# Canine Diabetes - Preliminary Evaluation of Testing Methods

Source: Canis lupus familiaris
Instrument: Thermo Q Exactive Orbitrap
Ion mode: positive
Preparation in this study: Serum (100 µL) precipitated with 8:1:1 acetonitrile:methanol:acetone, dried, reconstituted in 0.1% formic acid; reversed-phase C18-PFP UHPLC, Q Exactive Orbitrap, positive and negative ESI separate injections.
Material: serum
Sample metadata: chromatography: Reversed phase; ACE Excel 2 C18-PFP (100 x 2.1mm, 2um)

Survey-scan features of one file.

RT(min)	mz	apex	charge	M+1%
14.62	310.6630	4.5e5	-	-
14.62	330.6749	3.0e5	-	-
14.63	311.6628	8.5e5	-	-
14.63	121.0231	3.4e5	-	-
14.63	84.0574	2.3e5	-	-
14.63	543.3433	2.2e5	1	30
14.63	814.0113	3.8e5	2	71
14.63	551.3317	3.6e5	2	50
14.63	281.6614	3.1e5	-	-
14.64	321.1646	7.8e5	2	39
14.64	309.6626	6.4e5	-	-
14.64	424.3622	2.3e5	-	-
14.64	550.8283	2.0e5	-	-
14.64	310.1614	1.3e6	-	-
14.64	312.1589	1.0e6	-	-
14.65	120.0253	9.6e5	-	-
14.65	92.5030	1.9e5	-	-
14.66	84.0575	2.0e5	-	-
14.66	312.6601	3.7e5	2	57
14.66	302.6770	2.3e5	-	-
14.66	104.1068	1.2e6	1	6
14.66	81.5203	3.3e5	-	-
14.68	482.4034	4.7e5	1	29
14.68	91.0082	2.5e5	-	-
14.70	89.5065	6.7e5	-	-
14.71	313.1425	4.3e5	-	-
14.71	205.0854	1.2e6	1	13
14.71	90.5258	5.3e5	-	-
14.71	229.5822	4.4e5	2	29
14.71	209.0689	3.4e5	2	24
14.71	111.0511	2.4e5	-	-
14.72	89.5066	8.2e5	-	-
14.72	81.5204	4.6e5	-	-
14.72	89.0081	5.2e5	-	-
14.72	228.2315	2.6e5	-	-
14.72	92.5031	2.6e5	-	-
14.73	380.3358	4.5e5	1	23
14.73	466.3283	1.2e6	1	26
14.73	89.5065	8.3e5	-	-
14.73	90.5258	5.4e5	-	-
14.73	110.9890	2.6e5	-	-
14.73	385.2914	2.3e5	1	22
14.73	324.1690	2.0e5	2	33
14.73	331.3390	6.2e5	1	14
14.73	303.6558	3.3e5	2	38
14.74	91.0084	3.3e5	-	-
14.74	92.5030	2.6e5	-	-
14.75	89.5066	7.9e5	-	-
14.76	443.3333	3.2e5	-	-
14.77	438.3780	8.4e5	1	26
14.77	89.0081	4.6e5	-	-
14.77	92.5031	2.7e5	-	-
14.77	140.0679	2.7e5	-	-
14.78	256.2990	3.3e5	1	19
14.79	650.4612	1.8e5	-	-
14.80	450.3566	4.9e5	1	31
14.80	336.3096	6.5e5	1	19
14.80	319.2833	2.8e5	1	21
14.81	341.2652	3.5e5	-	-
14.81	89.5065	8.3e5	-	-
14.81	552.4007	9.2e5	1	29
14.81	445.1189	6.6e5	1	42
14.81	463.1295	6.6e5	1	44
14.81	480.1560	5.7e5	1	42
14.81	485.1114	3.8e5	1	40
14.81	190.0709	1.9e5	-	-
14.82	286.3095	3.6e5	1	23
14.82	223.0626	2.0e5	-	-
14.82	379.2419	1.8e5	2	54
14.82	441.2964	2.2e5	1	23
14.83	85.0760	6.0e5	-	-
14.84	394.3516	1.1e6	1	26
14.84	89.5066	8.1e5	-	-
14.84	377.3249	3.4e5	1	24
14.85	399.3068	5.1e5	-	-
14.85	89.0081	5.5e5	-	-
14.85	81.5203	4.6e5	-	-
14.86	424.3408	1.2e6	1	26
14.88	109.0225	5.3e5	-	-
14.88	92.5031	2.8e5	-	-
14.88	343.2834	1.8e5	-	-
14.88	91.0084	3.4e5	-	-
14.89	638.4011	2.6e5	1	34
14.90	89.5065	8.8e5	-	-
14.90	91.0079	2.9e5	-	-
14.91	89.0080	4.6e5	-	-
14.92	350.3254	8.2e5	-	-
14.92	275.2570	2.1e5	-	-
14.92	81.5204	4.3e5	-	-
14.92	91.0083	3.6e5	-	-
14.92	71.0852	2.9e5	-	-
14.92	111.0507	2.6e5	-	-
14.93	89.0080	5.3e5	-	-
14.93	103.0501	2.6e5	-	-
14.93	111.0385	8.2e5	-	-
14.93	355.2806	6.3e5	1	26
14.93	333.2983	3.8e5	1	24
14.93	304.2982	3.3e5	-	-
14.93	89.5065	8.2e5	-	-
14.93	90.5258	5.1e5	-	-
14.93	574.5750	2.5e5	1	43
14.93	84.0574	2.3e5	-	-
14.94	81.5204	3.9e5	-	-
14.94	351.3282	2.0e5	-	-
14.94	121.0230	4.1e5	-	-
14.94	241.8837	2.7e5	-	-
14.94	89.5070	7.4e5	-	-
14.94	89.0080	4.5e5	-	-
14.94	242.6778	4.0e5	-	-
14.95	241.8965	2.2e5	-	-
14.95	70.9910	2.0e5	-	-
14.95	299.2560	2.8e5	-	-
14.96	120.0253	9.6e5	-	-
14.97	510.3905	2.4e5	-	-
14.97	89.0080	5.0e5	-	-
14.97	92.5031	2.5e5	-	-
14.97	108.5176	2.5e5	-	-
14.97	70.9910	1.9e5	-	-
14.98	89.5069	7.2e5	-	-
14.98	85.0759	5.0e5	-	-
14.99	89.0080	5.3e5	-	-
14.99	383.3290	2.4e5	-	-
14.99	110.0229	3.7e5	-	-
14.99	84.0574	2.0e5	-	-
15.00	242.1783	2.8e5	-	-
15.00	70.9909	1.8e5	-	-
15.01	110.9899	2.8e5	-	-
15.03	199.1686	5.7e5	1	15
15.03	172.1328	3.8e5	1	12
15.03	85.0759	7.3e5	-	-
15.03	111.1164	2.7e5	-	-
15.05	212.1427	1.8e5	1	24
15.05	92.5031	3.1e5	-	-
15.05	110.9888	3.0e5	-	-
15.06	89.5065	7.7e5	-	-
15.06	81.5204	3.6e5	-	-
15.06	91.0082	3.1e5	-	-
15.07	70.9909	1.7e5	-	-
15.08	90.5262	3.5e5	-	-
15.08	85.0759	2.4e5	-	-
15.11	366.2262	1.8e5	1	21
15.12	371.1817	3.6e5	1	24
15.12	349.1996	3.2e5	1	20
15.12	149.0229	1.9e5	-	-
15.12	70.9909	1.8e5	-	-
15.12	91.0083	3.0e5	-	-
15.13	85.0759	3.0e5	-	-
15.13	89.0080	4.7e5	-	-
15.14	300.2887	3.9e5	1	21
15.15	89.5065	7.3e5	-	-
15.15	89.0080	4.8e5	-	-
15.15	91.0083	3.3e5	-	-
15.17	92.5031	2.9e5	-	-
15.17	280.2626	2.2e5	1	20
15.20	443.2393	4.0e5	1	23
15.20	279.1583	2.2e5	1	18
15.20	125.0959	5.2e5	1	7
15.20	419.7471	4.5e5	-	-
15.20	438.2838	2.4e5	1	29
15.21	85.0760	3.5e5	-	-
15.21	92.5031	2.4e5	-	-
15.22	89.5065	7.3e5	-	-
15.22	295.2259	2.0e5	1	20
15.22	538.3855	1.4e6	1	31
15.23	91.0083	3.4e5	-	-
15.24	89.5065	6.7e5	-	-
15.24	407.2780	5.7e5	1	30
15.24	89.0080	4.6e5	-	-
15.24	429.2600	4.3e5	1	26
15.26	89.5066	6.9e5	-	-
15.26	89.0081	4.6e5	-	-
15.26	81.5204	3.3e5	-	-
15.26	326.3043	2.4e5	-	-
15.28	356.3511	2.8e5	1	24
15.28	338.3406	2.0e5	-	-
15.28	70.9910	1.8e5	-	-
15.29	89.0081	4.7e5	-	-
15.29	89.5066	6.5e5	-	-
15.32	91.0083	3.3e5	-	-
15.32	359.1504	6.3e5	1	22
15.32	92.5031	3.0e5	-	-
15.34	622.4064	1.9e5	1	38
15.34	89.5066	6.6e5	-	-
15.36	356.3511	2.5e5	1	29
15.37	85.0760	2.5e5	-	-
15.37	226.1583	7.7e5	1	19
15.37	89.0081	4.7e5	-	-
15.37	81.5204	3.1e5	-	-
15.38	85.0760	3.3e5	-	-
15.39	70.9910	1.8e5	-	-
15.39	89.0081	4.3e5	-	-
15.39	420.7457	2.4e5	2	42
15.41	89.5066	5.8e5	-	-
15.41	91.0084	3.4e5	-	-
15.41	420.2489	2.2e5	-	-
15.41	437.3614	1.8e5	-	-
15.44	85.0760	6.6e5	-	-
15.44	113.0704	2.1e5	-	-
15.44	81.0447	2.1e5	-	-
15.46	804.5497	1.3e6	1	58
